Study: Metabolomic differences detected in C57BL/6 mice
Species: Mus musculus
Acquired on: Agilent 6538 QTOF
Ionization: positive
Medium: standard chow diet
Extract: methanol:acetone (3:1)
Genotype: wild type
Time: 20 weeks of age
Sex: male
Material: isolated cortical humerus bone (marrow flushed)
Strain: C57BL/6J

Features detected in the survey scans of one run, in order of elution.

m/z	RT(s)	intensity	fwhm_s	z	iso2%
639.369	252	2.8e3	11	-	-
217.097	252	2.5e3	14	-	-
1257.719	252	2.5e3	14	1	-
464.840	252	2.5e3	12	-	-
621.867	252	2.5e3	20	-	-
688.896	252	1.8e3	8	-	-
1052.826	252	1.8e3	16	-	-
424.851	252	1.8e3	19	-	-
374.934	253	5.3e3	25	-	-
384.967	253	4.5e3	10	-	-
632.869	253	3.9e3	16	-	-
104.958	253	3.3e3	44	-	-
323.033	253	2.9e3	20	-	-
376.201	253	2.4e3	12	-	-
243.915	253	1.8e3	20	-	-
288.174	255	8.8e3	12	-	-
429.041	255	3.6e3	29	-	-
560.061	255	1.8e3	25	-	-
360.232	255	1.8e3	5	-	-
947.809	255	1.5e3	8	-	-
646.352	256	4.8e3	12	2	-
509.150	256	2.9e3	25	-	-
599.259	256	2.5e3	12	-	-
760.831	256	2.5e3	16	-	-
127.020	256	2.2e3	10	-	-
597.863	256	2.0e3	18	-	-
304.147	256	1.6e3	5	-	-
134.093	258	7.9e3	61	-	-
390.912	258	7.3e3	11	-	-
638.367	258	6.1e3	14	2	-
744.858	258	2.3e3	16	-	-
873.874	258	2.0e3	12	-	-
158.092	258	1.8e3	44	-	-
963.791	258	1.5e3	19	1	-
523.040	259	8.8e3	10	-	-
936.904	259	7.0e3	10	-	-
392.909	259	4.8e3	29	-	-
994.862	259	4.8e3	23	1	-
318.977	259	4.4e3	22	-	-
555.871	259	3.8e3	11	-	-
831.899	259	3.4e3	26	-	-
833.896	259	3.2e3	12	-	-
718.845	259	3.1e3	26	-	-
569.857	259	2.8e3	12	-	-
839.006	259	2.8e3	7	-	-
668.925	259	2.7e3	20	-	-
758.828	259	2.6e3	26	-	-
752.890	259	2.3e3	16	-	-
414.004	259	2.3e3	7	-	-
745.950	259	2.3e3	7	-	-
770.860	259	2.2e3	8	-	-
882.973	259	2.1e3	7	-	-
198.125	259	2.0e3	16	-	-
611.968	259	2.0e3	12	-	-
599.949	259	1.8e3	12	-	-
857.897	259	1.7e3	8	-	-
933.829	259	1.7e3	11	-	-
891.848	259	1.7e3	7	-	-
1085.897	259	1.6e3	8	-	-
856.984	259	1.6e3	7	-	-
822.865	259	1.6e3	12	-	-
838.844	259	1.6e3	10	-	-
931.833	259	1.6e3	12	-	-
864.846	259	1.5e3	10	-	-
1011.843	259	1.4e3	11	-	-
1068.808	259	1.3e3	10	-	-
398.027	260	9.7e3	10	-	-
920.928	260	6.3e3	10	-	-
757.966	260	6.2e3	11	-	-
684.895	260	5.6e3	12	-	-
700.869	260	5.6e3	12	1	71
627.944	260	4.2e3	26	-	-
164.139	260	3.4e3	48	-	-
978.889	260	3.3e3	25	-	-
694.925	260	3.1e3	11	-	-
531.962	260	3.0e3	14	-	-
663.368	260	3.0e3	14	-	-
768.863	260	2.4e3	19	-	-
905.826	260	2.2e3	25	-	-
525.038	260	2.1e3	7	-	-
1014.825	260	1.9e3	27	-	-
539.262	260	1.8e3	10	-	-
863.410	260	1.8e3	11	-	-
836.851	260	1.7e3	20	-	-
932.894	260	1.7e3	5	-	-
841.922	260	1.5e3	11	-	-
176.159	262	7.2e3	8	-	-
170.986	262	6.7e3	30	-	-
547.930	262	5.8e3	18	-	-
710.913	262	3.1e3	12	-	-
686.899	262	3.1e3	11	-	-
726.877	262	2.7e3	11	-	-
526.880	262	2.1e3	22	-	-
784.837	262	1.9e3	14	-	-
717.857	262	1.9e3	10	-	-
501.995	262	1.9e3	12	-	-
452.950	262	1.8e3	20	-	-
741.861	262	1.8e3	18	-	-
623.864	262	1.6e3	14	-	-
983.854	262	1.6e3	5	-	-
794.865	262	1.6e3	16	-	-
1013.835	262	1.5e3	15	-	-
850.865	262	1.5e3	16	-	-
970.851	262	1.5e3	10	-	-
149.110	262	1.4e3	16	-	-
1054.825	262	1.3e3	11	-	-
670.851	263	5.7e3	16	2	-
684.904	263	5.0e3	26	-	-
563.903	263	4.7e3	14	-	-
710.904	263	3.2e3	12	-	-
631.890	263	3.2e3	18	-	-
615.923	263	3.0e3	18	-	-
669.375	263	2.8e3	15	-	-
378.160	263	2.5e3	8	-	-
778.885	263	2.4e3	12	-	-
418.908	263	2.3e3	18	-	-
762.914	263	2.1e3	15	-	-
889.853	263	1.9e3	23	1	-
820.871	263	1.8e3	14	-	-
442.925	263	1.7e3	14	-	-
852.821	263	1.4e3	15	-	-
1036.851	263	1.3e3	15	-	-
662.366	264	8.9e3	14	2	-
660.881	264	4.9e3	11	2	-
654.379	264	4.2e3	14	2	-
785.344	264	3.8e3	11	1	-
130.155	264	3.8e3	57	-	-
484.899	264	3.3e3	19	-	-
579.879	264	3.2e3	15	-	-
605.892	264	2.7e3	22	-	-
683.903	264	2.7e3	18	-	-
402.934	264	2.6e3	22	-	-
663.861	264	2.4e3	19	-	-
474.866	264	2.3e3	14	-	-
470.051	264	2.1e3	14	-	-
500.874	264	2.1e3	20	-	-
746.947	264	2.1e3	16	-	-
542.854	264	1.9e3	22	-	-
607.888	264	1.9e3	16	-	-
637.848	264	1.8e3	16	-	-
1301.747	264	1.7e3	11	1	-
893.814	264	1.7e3	10	-	-
554.880	264	1.5e3	18	-	-
909.812	264	1.4e3	14	-	-
670.356	266	8.8e3	16	2	-
160.132	266	7.6e3	11	-	-
384.967	266	6.5e3	10	-	-
468.928	266	3.9e3	19	-	-
151.126	266	3.2e3	69	-	-
699.875	266	3.1e3	19	-	-
458.898	266	2.6e3	22	-	-
610.842	266	2.5e3	14	-	-
689.855	266	2.4e3	23	-	-
552.883	266	2.3e3	20	-	-
594.874	266	1.9e3	14	-	-
525.891	266	1.9e3	11	-	-
715.855	266	1.7e3	10	-	-
558.827	266	1.5e3	11	-	-
731.836	266	1.4e3	7	-	-
205.093	266	1.4e3	15	-	-
691.390	266	1.4e3	10	-	-
416.910	267	7.1e3	23	-	-
305.957	267	5.8e3	15	-	-
327.877	267	4.2e3	14	-	-
311.904	267	3.7e3	11	-	-
432.889	267	2.6e3	25	-	-
757.353	267	2.2e3	8	-	-
313.898	267	2.1e3	10	-	-
568.861	267	2.1e3	14	-	-
678.828	267	1.9e3	8	-	-
688.860	267	1.9e3	7	-	-
323.928	267	1.8e3	8	-	-
699.369	267	1.7e3	14	-	-
910.787	267	1.7e3	11	-	-
757.841	267	1.6e3	11	-	-
825.821	267	1.6e3	7	-	-
814.805	267	1.5e3	10	-	-
395.865	267	1.5e3	11	-	-
538.907	267	1.3e3	7	-	-
111.088	268	7.4e3	31	-	-
660.380	268	5.4e3	11	-	-
311.898	268	3.7e3	27	-	-
202.932	268	3.3e3	38	-	-
620.870	268	3.0e3	10	-	-
131.959	268	3.0e3	12	-	-
253.939	268	2.9e3	11	-	-
536.914	268	2.6e3	14	-	-
339.900	268	2.4e3	18	-	-
636.847	268	2.2e3	15	-	-
604.899	268	1.9e3	8	-	-
898.765	268	1.7e3	7	-	-
904.836	268	1.3e3	12	-	-
882.801	268	1.2e3	11	-	-
668.367	270	5.8e3	12	2	-
253.945	270	4.4e3	14	-	-
248.866	270	3.4e3	12	-	-
405.892	270	2.9e3	7	-	-
237.971	270	2.7e3	8	-	-
106.952	270	2.5e3	10	-	-
389.916	270	2.0e3	10	-	-
